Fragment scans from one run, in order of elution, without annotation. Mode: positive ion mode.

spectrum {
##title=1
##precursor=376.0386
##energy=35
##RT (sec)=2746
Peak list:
* 307.911;100
* 309.027;13
}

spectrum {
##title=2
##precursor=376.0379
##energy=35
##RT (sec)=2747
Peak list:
* 307.914;100
* 309.020;12
}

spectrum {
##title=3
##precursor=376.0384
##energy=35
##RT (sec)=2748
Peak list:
* 307.956;100
* 309.075;11
}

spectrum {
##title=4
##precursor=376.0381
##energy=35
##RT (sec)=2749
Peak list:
* 307.981;100
* 308.980;12
}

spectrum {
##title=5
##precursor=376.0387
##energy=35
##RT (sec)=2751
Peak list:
* 307.934;100
* 308.868;11
}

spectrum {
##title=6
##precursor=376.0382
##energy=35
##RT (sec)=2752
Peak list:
* 307.913;100
* 308.982;12
}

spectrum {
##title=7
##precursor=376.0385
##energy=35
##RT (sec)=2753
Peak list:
* 307.958;100
* 308.943;14
}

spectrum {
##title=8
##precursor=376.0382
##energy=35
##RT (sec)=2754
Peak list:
* 307.998;100
* 308.975;11
}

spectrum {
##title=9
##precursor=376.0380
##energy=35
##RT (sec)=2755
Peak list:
* 307.976;100
* 309.054;12
}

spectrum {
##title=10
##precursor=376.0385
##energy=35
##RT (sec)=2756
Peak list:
* 307.972;100
* 309.084;11
}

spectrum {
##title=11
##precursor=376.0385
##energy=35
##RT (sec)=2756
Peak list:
* 307.927;100
* 308.950;12
}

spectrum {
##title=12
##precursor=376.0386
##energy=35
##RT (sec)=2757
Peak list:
* 307.933;100
* 308.942;12
}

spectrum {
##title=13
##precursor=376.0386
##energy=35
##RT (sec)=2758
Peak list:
* 307.924;100
* 308.935;13
}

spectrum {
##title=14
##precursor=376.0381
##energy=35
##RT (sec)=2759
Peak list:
* 307.968;100
* 308.999;13
}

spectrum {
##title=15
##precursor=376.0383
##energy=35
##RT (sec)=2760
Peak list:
* 307.953;100
* 308.944;12
}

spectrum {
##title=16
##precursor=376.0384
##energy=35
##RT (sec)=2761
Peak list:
* 307.973;100
* 309.092;10
}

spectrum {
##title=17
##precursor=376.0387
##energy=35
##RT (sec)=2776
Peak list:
* 307.985;100
* 309.084;11
}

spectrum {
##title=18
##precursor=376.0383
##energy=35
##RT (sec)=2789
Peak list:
* 307.945;100
* 308.937;12
}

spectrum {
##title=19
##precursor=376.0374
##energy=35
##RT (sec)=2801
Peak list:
* 307.956;100
* 308.911;13
}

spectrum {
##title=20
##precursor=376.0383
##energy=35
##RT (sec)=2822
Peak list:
* 307.929;100
* 308.998;11
}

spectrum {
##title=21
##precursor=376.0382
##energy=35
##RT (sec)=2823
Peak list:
* 307.929;100
* 308.930;10
}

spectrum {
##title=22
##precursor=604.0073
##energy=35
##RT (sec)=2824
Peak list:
* 393.198;100
* 366.293;53
* 501.306;43
* 588.361;39
* 368.946;37
* 557.021;32
* 585.344;27
* 563.352;23
* 587.168;22
* 409.133;19
* 545.282;19
* 584.354;16
* 546.335;15
* 557.911;15
* 500.120;15
* 367.141;15
* 376.235;14
* 319.118;14
* 544.405;14
* 571.418;14
* 567.264;12
* 573.199;11
}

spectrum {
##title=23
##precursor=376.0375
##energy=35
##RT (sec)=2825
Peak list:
* 307.928;100
* 309.016;12
}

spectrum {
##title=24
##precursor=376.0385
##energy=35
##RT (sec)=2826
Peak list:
* 307.961;100
* 308.953;12
}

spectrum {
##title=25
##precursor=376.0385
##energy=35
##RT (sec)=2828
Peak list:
* 307.960;100
* 309.108;9
}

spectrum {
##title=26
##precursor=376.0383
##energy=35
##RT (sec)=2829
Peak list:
* 307.965;100
* 309.084;12
}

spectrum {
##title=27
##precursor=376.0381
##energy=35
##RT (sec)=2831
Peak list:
* 307.995;100
* 309.067;12
}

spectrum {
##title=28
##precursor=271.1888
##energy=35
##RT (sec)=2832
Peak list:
* 241.963;100
* 204.097;36
* 229.963;31
* 228.926;30
* 168.073;28
* 243.078;25
* 176.154;23
* 206.027;20
* 253.124;17
* 253.999;16
* 215.257;13
* 198.232;12
* 247.727;8
* 259.270;8
* 139.096;7
* 197.008;7
* 243.946;7
* 212.178;6
* 140.031;6
* 262.898;5
* 176.999;4
* 205.173;4
}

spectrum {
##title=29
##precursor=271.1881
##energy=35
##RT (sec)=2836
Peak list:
* 241.922;100
* 204.063;82
* 176.190;37
* 228.998;32
* 178.885;27
* 211.177;21
* 205.980;20
* 230.055;20
* 233.915;18
* 250.085;18
* 215.176;13
* 254.319;13
* 259.206;10
* 157.146;10
* 240.102;10
* 137.874;9
* 232.159;7
* 243.824;5
* 228.064;5
* 169.034;4
* 147.062;4
* 177.167;4
}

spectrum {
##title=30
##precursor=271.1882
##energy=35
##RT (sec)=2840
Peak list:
* 241.958;100
* 203.961;32
* 206.035;25
* 168.219;19
* 242.949;14
* 176.189;14
* 229.913;13
* 178.042;13
* 243.964;10
* 229.055;10
* 228.025;8
* 177.116;8
* 173.207;8
* 225.083;6
* 169.041;5
* 197.129;4
* 184.162;4
* 207.129;3
* 246.892;3
* 85.057;3
* 230.942;2
}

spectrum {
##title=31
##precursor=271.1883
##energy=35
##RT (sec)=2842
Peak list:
* 241.940;100
* 204.020;66
* 229.045;34
* 206.148;26
* 229.942;23
* 252.846;21
* 168.153;17
* 251.062;13
* 244.018;11
* 169.139;8
* 210.934;7
* 199.045;7
* 249.164;6
* 188.166;6
* 226.221;5
* 231.020;5
* 178.186;5
* 205.025;4
* 255.186;4
* 234.138;4
* 212.928;2
* 185.021;2
}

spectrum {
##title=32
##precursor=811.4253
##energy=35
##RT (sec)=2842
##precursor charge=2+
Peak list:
* 736.573;100
* 680.052;42
* 737.538;20
* 788.090;18
* 681.027;14
* 1164.538;14
* 801.734;13
* 722.637;9
* 666.005;9
* 1165.608;7
* 1065.531;7
* 793.185;6
* 1221.561;5
* 728.102;4
* 794.073;4
* 788.911;4
* 1222.628;3
* 666.887;3
* 802.484;3
* 723.576;3
* 456.225;3
* 1066.509;2
}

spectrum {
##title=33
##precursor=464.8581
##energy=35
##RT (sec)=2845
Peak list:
* 419.094;100
* 417.096;71
* 335.033;59
* 418.261;57
* 420.144;54
* 427.076;54
* 264.216;43
* 447.281;40
* 445.300;39
* 427.931;35
* 171.218;33
* 336.180;31
* 405.252;30
* 378.152;30
* 351.304;29
* 453.234;29
* 406.002;28
* 379.157;27
* 291.881;27
* 457.947;27
* 448.288;26
* 391.388;26
}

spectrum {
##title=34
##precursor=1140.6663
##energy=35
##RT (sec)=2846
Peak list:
* 1081.659;100
* 1082.637;65
* 1121.612;42
* 1083.624;31
* 1122.626;30
* 1081.059;21
* 1123.679;14
* 1120.876;6
* 1079.928;4
* 1010.559;4
* 1111.730;4
* 1092.930;2
* 1053.713;2
* 1011.602;2
* 1094.051;2
}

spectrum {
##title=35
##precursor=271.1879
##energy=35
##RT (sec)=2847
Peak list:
* 242.066;100
* 206.045;29
* 253.101;28
* 204.026;25
* 243.225;19
* 215.160;17
* 229.163;16
* 151.058;15
* 197.115;15
* 244.279;14
* 231.060;12
* 261.750;12
* 168.128;9
* 177.144;7
* 236.205;7
* 224.202;6
* 175.988;6
* 230.024;6
* 255.123;4
* 208.875;2
}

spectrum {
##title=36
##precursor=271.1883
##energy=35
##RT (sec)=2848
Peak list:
* 241.914;100
* 204.158;57
* 205.972;37
* 229.276;31
* 167.937;21
* 243.031;20
* 230.947;17
* 227.033;14
* 211.948;14
* 230.094;14
* 226.278;13
* 169.010;13
* 238.195;12
* 179.230;11
* 244.123;8
* 199.140;8
* 140.082;7
* 240.242;7
* 167.144;6
* 166.089;5
* 245.028;4
* 122.967;4
}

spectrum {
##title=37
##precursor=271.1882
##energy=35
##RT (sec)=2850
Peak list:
* 241.932;100
* 206.019;20
* 251.862;14
* 243.966;12
* 253.143;8
* 203.856;7
* 206.959;6
* 231.261;5
* 169.161;5
* 140.126;5
* 214.203;5
* 213.273;5
* 197.961;4
* 228.943;4
* 228.275;3
* 138.959;3
* 177.138;3
* 232.161;3
* 230.067;2
}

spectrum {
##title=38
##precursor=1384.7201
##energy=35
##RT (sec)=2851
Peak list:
* 1336.954;100
* 1345.636;99
* 1346.714;64
* 1335.697;60
* 1367.292;42
* 1123.587;39
* 1348.024;38
* 1342.410;38
* 1327.748;33
* 1348.826;32
* 1291.046;31
* 609.007;30
* 1280.318;30
* 1319.116;30
* 1359.953;29
* 1337.858;27
* 1061.126;27
* 1365.152;25
* 1303.571;25
* 1177.976;24
* 1037.094;23
* 1024.387;23
}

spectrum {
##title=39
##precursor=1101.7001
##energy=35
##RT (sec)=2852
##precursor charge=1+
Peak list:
* 665.263;100
* 1043.413;41
* 1083.625;26
* 647.199;23
* 666.362;22
* 485.232;13
* 892.469;11
* 1084.735;11
* 607.341;10
* 648.268;7
* 486.197;7
* 1044.576;6
* 536.336;6
* 891.510;6
* 745.223;6
* 1082.885;5
* 339.243;5
* 834.406;4
* 632.378;3
* 859.271;3
* 988.455;3
* 1073.496;3
}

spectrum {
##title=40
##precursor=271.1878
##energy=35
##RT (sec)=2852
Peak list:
* 242.057;100
* 204.046;59
* 230.217;28
* 206.044;27
* 243.940;22
* 258.802;15
* 253.102;15
* 227.157;9
* 231.094;7
* 166.166;6
* 236.160;6
* 177.075;5
* 243.063;5
* 178.204;4
* 213.124;4
* 140.934;3
* 251.783;3
* 205.007;3
* 251.165;3
* 176.186;3
* 118.879;3
* 155.179;3
}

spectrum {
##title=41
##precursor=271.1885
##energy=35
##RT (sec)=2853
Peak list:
* 242.061;100
* 204.101;29
* 206.119;18
* 230.991;14
* 205.060;11
* 169.163;9
* 178.132;8
* 140.054;8
* 268.200;6
* 182.073;5
* 244.078;5
* 239.100;4
* 232.139;4
* 158.148;3
* 258.965;3
* 210.924;2
* 166.162;2
}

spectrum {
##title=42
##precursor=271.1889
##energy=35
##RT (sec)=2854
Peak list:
* 241.979;100
* 204.008;35
* 230.027;14
* 229.287;13
* 244.139;10
* 254.015;10
* 237.868;9
* 206.031;9
* 176.073;8
* 120.976;7
* 134.032;6
* 136.164;5
* 226.837;5
* 243.024;5
* 140.104;4
* 141.034;4
* 232.229;4
* 234.209;4
* 169.056;4
* 202.204;3
* 244.809;2
}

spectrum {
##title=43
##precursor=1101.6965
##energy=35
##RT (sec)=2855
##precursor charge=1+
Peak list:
* 665.236;100
* 1043.380;40
* 666.356;33
* 1083.451;25
* 647.195;20
* 485.234;17
* 1084.511;14
* 892.302;13
* 607.186;12
* 486.263;11
* 1044.503;8
* 339.168;7
* 648.293;7
* 891.378;5
* 632.365;5
* 391.141;4
* 989.366;4
* 1081.863;4
* 514.241;3
* 536.245;3
* 1082.716;3
* 1077.681;3
}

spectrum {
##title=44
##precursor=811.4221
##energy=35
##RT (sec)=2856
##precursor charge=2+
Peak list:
* 736.587;100
* 680.077;45
* 737.541;19
* 788.141;16
* 722.663;14
* 1164.443;14
* 801.757;12
* 681.054;11
* 1165.560;10
* 666.061;9
* 1065.481;7
* 1221.553;7
* 793.461;7
* 994.491;4
* 1166.497;4
* 666.920;4
* 789.108;4
* 1066.460;3
* 727.690;3
* 728.464;3
* 792.735;3
* 1222.663;3
}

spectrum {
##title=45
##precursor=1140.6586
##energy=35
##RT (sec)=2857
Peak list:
* 1081.663;100
* 1082.614;68
* 1121.647;40
* 1083.645;27
* 1122.649;23
* 1123.627;14
* 1081.040;14
* 1011.530;4
* 1121.021;3
* 1010.578;3
* 1111.653;2
* 1110.797;2
* 1084.768;2
* 1053.710;2
}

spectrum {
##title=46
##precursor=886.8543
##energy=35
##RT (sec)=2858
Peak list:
* 867.051;100
* 868.463;39
* 869.383;36
* 849.141;32
* 866.194;30
* 867.763;30
* 840.487;23
* 839.060;22
* 838.182;20
* 849.893;20
* 850.719;16
* 829.441;14
* 848.267;12
* 859.519;9
* 841.404;8
* 837.029;7
* 856.351;6
* 870.396;6
* 851.634;6
* 844.936;6
* 628.208;5
* 609.246;5
}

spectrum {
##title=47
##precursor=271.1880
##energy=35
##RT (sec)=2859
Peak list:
* 242.019;100
* 204.022;98
* 250.977;39
* 168.037;26
* 227.159;20
* 231.142;17
* 243.065;15
* 170.178;15
* 206.146;11
* 254.173;6
* 207.156;6
* 166.051;5
* 177.873;5
* 243.983;4
}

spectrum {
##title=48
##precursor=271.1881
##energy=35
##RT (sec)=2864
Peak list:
* 242.028;100
* 204.132;30
* 229.892;24
* 229.224;16
* 243.079;15
* 244.028;11
* 251.869;9
* 177.199;8
* 178.991;7
* 207.174;7
* 252.777;6
* 88.107;6
* 159.189;5
* 226.985;5
* 197.117;4
* 123.124;4
* 178.188;4
* 209.203;3
* 149.050;3
* 262.308;2
* 206.203;2
* 181.139;2
}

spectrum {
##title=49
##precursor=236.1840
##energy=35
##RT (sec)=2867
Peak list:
* 86.231;100
* 87.231;6
}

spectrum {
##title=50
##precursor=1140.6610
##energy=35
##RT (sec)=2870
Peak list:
* 1081.622;100
* 1082.580;67
* 1121.657;40
* 1122.644;27
* 1083.591;27
* 1123.604;10
* 1080.901;9
* 1010.484;5
* 1120.865;5
* 1111.483;3
* 1011.572;3
* 1112.558;3
* 1079.781;3
* 1093.469;2
}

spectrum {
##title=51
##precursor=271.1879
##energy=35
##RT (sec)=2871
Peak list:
* 241.993;100
* 203.925;35
* 206.144;29
* 207.908;22
* 249.767;18
* 243.182;17
* 140.133;17
* 229.072;17
* 227.160;15
* 205.085;12
* 186.231;11
* 230.926;11
* 176.051;10
* 200.942;9
* 255.211;7
* 244.153;6
* 227.845;6
* 177.198;5
* 253.157;5
* 178.996;5
* 254.162;4
* 230.005;4
}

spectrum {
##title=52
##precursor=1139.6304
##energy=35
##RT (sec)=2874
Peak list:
* 1081.501;100
* 1082.619;59
* 1121.621;36
* 1122.650;22
* 1079.690;9
* 1120.936;7
* 1083.593;5
* 1010.481;4
* 1119.712;4
* 1111.636;3
* 1053.554;3
* 1123.636;3
* 1011.525;2
* 1091.757;2
}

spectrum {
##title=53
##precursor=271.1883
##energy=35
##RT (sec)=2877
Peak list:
* 241.978;100
* 203.905;31
* 206.115;12
* 200.199;12
* 228.138;8
* 206.913;6
* 242.917;6
* 224.758;6
* 214.231;5
* 189.187;5
* 243.923;5
* 251.993;5
* 225.985;4
* 252.801;4
* 167.072;4
* 178.938;4
* 139.989;3
* 245.301;3
* 114.965;2
* 166.168;2
* 183.024;2
* 157.151;2
}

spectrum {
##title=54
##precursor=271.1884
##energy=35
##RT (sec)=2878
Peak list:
* 241.996;100
* 204.123;58
* 206.070;56
* 168.140;40
* 228.931;33
* 253.094;20
* 243.070;14
* 250.721;13
* 214.986;13
* 243.942;12
* 226.156;10
* 230.100;10
* 225.276;8
* 178.092;8
* 205.059;8
* 207.958;7
* 145.054;6
* 169.153;6
* 252.038;5
* 186.944;5
* 227.242;4
* 246.986;4
}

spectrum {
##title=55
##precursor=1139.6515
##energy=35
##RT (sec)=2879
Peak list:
* 1081.633;100
* 1082.627;64
* 1121.559;43
* 1122.591;29
* 1080.889;12
* 1079.541;10
* 1083.594;7
* 1111.366;5
* 1053.683;5
* 1010.609;4
* 1119.507;3
* 1123.714;3
* 1091.531;3
* 1011.662;3
}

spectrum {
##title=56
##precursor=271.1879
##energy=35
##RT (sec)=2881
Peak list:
* 241.940;100
* 204.095;67
* 230.000;31
* 244.018;28
* 206.184;23
* 227.802;20
* 230.969;20
* 229.002;19
* 253.287;15
* 251.041;11
* 161.106;11
* 224.125;10
* 209.240;10
* 203.212;9
* 226.267;9
* 261.706;9
* 139.971;7
* 200.230;7
* 202.110;7
* 243.214;7
* 189.212;6
* 254.319;4
}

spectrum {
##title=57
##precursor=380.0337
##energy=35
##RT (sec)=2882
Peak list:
* 311.999;100
* 309.933;75
* 311.102;56
* 313.076;10
}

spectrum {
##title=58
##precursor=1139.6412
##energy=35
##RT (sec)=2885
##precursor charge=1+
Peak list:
* 1081.648;100
* 1082.635;61
* 1121.565;46
* 1122.642;27
* 1080.892;13
* 1079.637;9
* 1119.725;6
* 1010.586;5
* 1053.627;3
* 1083.592;3
* 1111.693;3
* 914.472;2
}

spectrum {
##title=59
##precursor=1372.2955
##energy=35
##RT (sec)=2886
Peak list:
* 1048.229;100
* 1333.622;96
* 1324.922;93
* 1334.821;93
* 1342.785;61
* 1341.435;53
* 1123.762;50
* 1347.587;50
* 1324.124;49
* 1288.960;46
* 1348.736;45
* 1325.898;45
* 1176.832;42
* 1049.203;42
* 1322.996;40
* 609.280;39
* 1266.361;38
* 1344.231;38
* 1124.653;38
* 1316.837;37
* 1067.937;37
* 1306.385;36
}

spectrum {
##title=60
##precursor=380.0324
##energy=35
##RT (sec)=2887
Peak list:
* 310.020;100
* 311.984;94
* 311.015;42
* 313.080;10
}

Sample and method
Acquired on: LTQ-FT (Thermo Fisher Scientific)
Sample: a blank or control run
Project: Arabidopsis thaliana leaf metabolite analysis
